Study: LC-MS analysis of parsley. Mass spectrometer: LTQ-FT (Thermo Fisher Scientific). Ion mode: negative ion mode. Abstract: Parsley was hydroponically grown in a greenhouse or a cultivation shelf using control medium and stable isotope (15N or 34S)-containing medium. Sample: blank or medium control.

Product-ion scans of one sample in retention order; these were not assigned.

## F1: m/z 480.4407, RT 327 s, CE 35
strong (>30%): 362.1534 399.1165 435.9389 436.8235 447.9550 456.8731 462.0257 462.9063
medium (5-30%): 233.9952 256.9772 281.1316 329.3515 347.0808 351.8249 381.4069 390.0870 435.0680 442.6506 452.8734

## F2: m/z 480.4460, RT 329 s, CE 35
strong (>30%): 334.8900 435.0126 436.9496 460.2168 461.9554
medium (5-30%): 239.9002 367.4342 435.8836 462.7113 466.0260

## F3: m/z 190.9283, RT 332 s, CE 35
strong (>30%): 146.9101

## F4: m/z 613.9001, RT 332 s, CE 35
strong (>30%): 467.9384 480.9855 524.2162 539.8533
medium (5-30%): 465.2985 523.3871 555.5837 567.3522 568.2007 569.0760 585.5568 595.7281 598.4116

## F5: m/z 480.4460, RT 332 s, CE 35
strong (>30%): 190.9560 392.8481 409.8704 433.9535 435.0417 436.7879 462.8665
medium (5-30%): 334.9326 406.7715 411.9193 428.0450 444.4312 451.8914

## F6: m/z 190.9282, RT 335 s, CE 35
strong (>30%): 146.9370

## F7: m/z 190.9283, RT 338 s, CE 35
strong (>30%): 146.9416
weak (<5%): 102.7843

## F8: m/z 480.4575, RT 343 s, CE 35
strong (>30%): 353.2406 382.6846 390.8080 406.9006 434.7771 435.9612 436.8546 450.7034 451.9743 457.0748 461.8543
medium (5-30%): 171.0699 336.9311 346.8593 374.8895 389.8915 397.0113 433.9795 460.3840 461.1681 464.0246

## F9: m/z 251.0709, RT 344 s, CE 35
strong (>30%): 206.9930 251.0698
medium (5-30%): 204.7687 209.2010 222.9928 232.8432
weak (<5%): 179.1654

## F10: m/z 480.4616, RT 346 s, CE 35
strong (>30%): 406.8173 433.8104
medium (5-30%): 151.9598 207.9240 334.9314 374.0555 378.9529 391.0935 392.8888 405.6799 412.6666 434.7112 435.9185 461.8603 463.2630

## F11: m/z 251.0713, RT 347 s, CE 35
strong (>30%): 206.8900 232.9152
medium (5-30%): 189.1260 221.2722 223.2104
weak (<5%): 204.9098

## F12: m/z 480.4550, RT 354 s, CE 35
strong (>30%): 434.1179 437.1543 458.4171 461.8127 462.6716 471.1701
medium (5-30%): 234.7847 345.8592 362.8760 411.7991 418.6913 435.0053 440.2507 452.2591

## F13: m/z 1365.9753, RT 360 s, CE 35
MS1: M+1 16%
strong (>30%): 1106.2778 1206.0015

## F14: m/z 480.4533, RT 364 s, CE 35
strong (>30%): 433.8732 436.2053 451.2851 461.7612
medium (5-30%): 219.2566 280.9636 393.0435 395.0561 407.8893 412.9620 438.7044 457.9813 470.9104 471.7777

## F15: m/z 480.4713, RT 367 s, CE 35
strong (>30%): 377.2428 391.0493 433.8458 436.2218
medium (5-30%): 291.0254 392.0071 394.7706 407.0706 411.9209 461.3398 462.9130

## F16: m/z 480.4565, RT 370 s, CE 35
strong (>30%): 436.3222 461.8133
medium (5-30%): 199.2347 334.9398 392.9950 411.8948 417.8701 434.0823 434.9685 437.2021 462.9347 470.3322

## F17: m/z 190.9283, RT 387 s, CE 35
strong (>30%): 146.8763

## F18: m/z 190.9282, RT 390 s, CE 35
strong (>30%): 146.9629

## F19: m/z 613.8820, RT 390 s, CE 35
strong (>30%): 586.3481 595.3715 596.4333 604.8222
medium (5-30%): 173.9303 566.8405 567.7532

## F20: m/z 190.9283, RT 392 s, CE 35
strong (>30%): 146.9477

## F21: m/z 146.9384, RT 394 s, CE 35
strong (>30%): 102.9432
weak (<5%): 118.9904

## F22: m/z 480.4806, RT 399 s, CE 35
strong (>30%): 334.8790 392.8715 405.7880 406.6866 434.7915 451.3012 461.8435
medium (5-30%): 230.9886 284.8511 330.9925 389.6543 396.1676 433.9527 435.8089 436.7906 459.4448 470.9534

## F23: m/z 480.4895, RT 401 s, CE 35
strong (>30%): 401.6899 433.8425 434.9222 436.1882 451.7662 458.3493 461.9185
medium (5-30%): 334.1298 393.0125 417.8220 440.3701 457.4168 463.1045

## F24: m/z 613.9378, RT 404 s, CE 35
strong (>30%): 392.3744 479.3651 513.8508 523.8009 567.6245 569.7708 591.0205
medium (5-30%): 468.1318 595.4520 604.3101

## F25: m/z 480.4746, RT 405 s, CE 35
strong (>30%): 323.3463 390.1291 433.9989 435.0363 436.7669 457.1555 461.8753
medium (5-30%): 191.1478

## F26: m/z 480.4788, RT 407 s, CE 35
strong (>30%): 435.4235 461.8160
medium (5-30%): 335.2327 346.0063 390.9583 391.9634 436.2240 437.0585

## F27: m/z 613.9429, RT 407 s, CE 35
strong (>30%): 567.7116
medium (5-30%): 469.7129 590.2888

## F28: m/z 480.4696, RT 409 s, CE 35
strong (>30%): 335.1303 336.9680 406.0875 433.7318 436.8680 461.8999 462.7001
medium (5-30%): 470.9760

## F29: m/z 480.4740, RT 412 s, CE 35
strong (>30%): 334.1164 434.0569 439.8645 461.8445 462.8457
medium (5-30%): 281.0203 301.8823 333.0504 358.0033 389.3990 395.8210 418.8935 432.2673 436.1730 436.8972 449.2776 451.0661

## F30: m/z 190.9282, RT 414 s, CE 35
strong (>30%): 146.8978
weak (<5%): 102.8415

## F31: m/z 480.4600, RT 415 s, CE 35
strong (>30%): 352.1408 389.9731 396.1874 413.0823 433.8205 435.2769 436.8979 461.9455 462.8055

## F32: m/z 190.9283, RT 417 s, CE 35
strong (>30%): 146.8790

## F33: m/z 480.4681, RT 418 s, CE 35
strong (>30%): 335.0711 391.9074 405.8703 433.8949 461.8170
medium (5-30%): 175.0401 333.0970 336.0951 392.7019 406.8191 411.7157 434.9901 436.0634

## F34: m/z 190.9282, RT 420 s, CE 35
strong (>30%): 146.8695

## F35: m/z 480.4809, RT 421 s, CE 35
strong (>30%): 406.9600 435.9075 461.9411
medium (5-30%): 337.0260 360.2548 382.9737 390.8108 433.9924 435.0106 436.7649 449.7600 451.7292 463.0380

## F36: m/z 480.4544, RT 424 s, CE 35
strong (>30%): 413.3381 461.8359
medium (5-30%): 349.1371 368.8806 392.9290 407.0348 407.9437 416.4173 433.6651 452.5546 462.8780 471.4347

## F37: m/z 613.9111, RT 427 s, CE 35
strong (>30%): 392.1285 515.7725 523.9928 550.3237 552.6444 567.8984 581.7108 591.1444

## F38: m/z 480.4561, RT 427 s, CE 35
strong (>30%): 334.9825 433.8992 436.4027 457.5205 461.8761
medium (5-30%): 320.8924 331.2480 359.0519 361.7136 434.7026 452.9753 462.9687

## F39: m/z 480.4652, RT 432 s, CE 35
strong (>30%): 336.9832 338.2941 377.1985 390.7710 392.7233 405.2034 412.6721 417.7812 423.2866 433.9284 435.0177 449.9806 461.5559
medium (5-30%): 465.8171

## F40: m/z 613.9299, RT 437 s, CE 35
strong (>30%): 446.1804 467.7928 469.7115 523.6826 524.6840 552.3320 569.2214 570.9524 590.1880 590.9116
medium (5-30%): 568.0021

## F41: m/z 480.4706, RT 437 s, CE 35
strong (>30%): 435.2718 436.2025 461.8757 463.9169 471.7671
medium (5-30%): 361.9543 389.7693 397.6880 405.9822 433.3386 433.9654 443.9706 448.8704 457.5045 462.7444 470.9001

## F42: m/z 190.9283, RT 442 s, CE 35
strong (>30%): 146.9750

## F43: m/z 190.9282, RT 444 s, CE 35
strong (>30%): 146.8903

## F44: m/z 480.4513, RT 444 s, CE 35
strong (>30%): 377.9439 434.8098 456.7934 464.6624
medium (5-30%): 387.8470 390.9869 393.0244 398.2787 405.8467 433.9768 435.8600 452.1769 453.0071 461.8214 462.7989

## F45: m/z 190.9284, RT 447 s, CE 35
strong (>30%): 146.9450

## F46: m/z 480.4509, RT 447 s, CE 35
strong (>30%): 377.9645 379.8471 435.2558 437.0101 449.8938
medium (5-30%): 331.1732 335.1562 390.8702 392.9590 407.8044 417.8944 431.9661 433.3480 456.7585 462.0964

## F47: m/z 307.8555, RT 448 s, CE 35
strong (>30%): 263.8896
medium (5-30%): 289.7263
weak (<5%): 262.0828

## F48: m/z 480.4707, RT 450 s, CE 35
strong (>30%): 434.1319 436.4676 456.7783 458.4503
medium (5-30%): 175.0157 331.1696 333.7396 381.8829 389.9398 390.9742 391.7388 462.8925

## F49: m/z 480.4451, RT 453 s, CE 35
strong (>30%): 433.7278 436.2755 457.0878
medium (5-30%): 257.1786 334.8891 390.0537 390.9285 392.9917 409.0521 434.7235 462.5068
weak (<5%): 461.4227

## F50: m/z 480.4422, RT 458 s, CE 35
strong (>30%): 406.7241 448.1753 461.8781
medium (5-30%): 334.9464 336.8322 372.4516 388.0763 391.1429 392.0505 421.9528 433.9681 435.0448 436.1226 437.2539 458.4101 462.8923

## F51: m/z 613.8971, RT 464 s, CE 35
strong (>30%): 525.4807 558.6711 567.6832 569.7081 575.1113 591.1519
medium (5-30%): 467.9085 479.9510 549.2169 609.9153
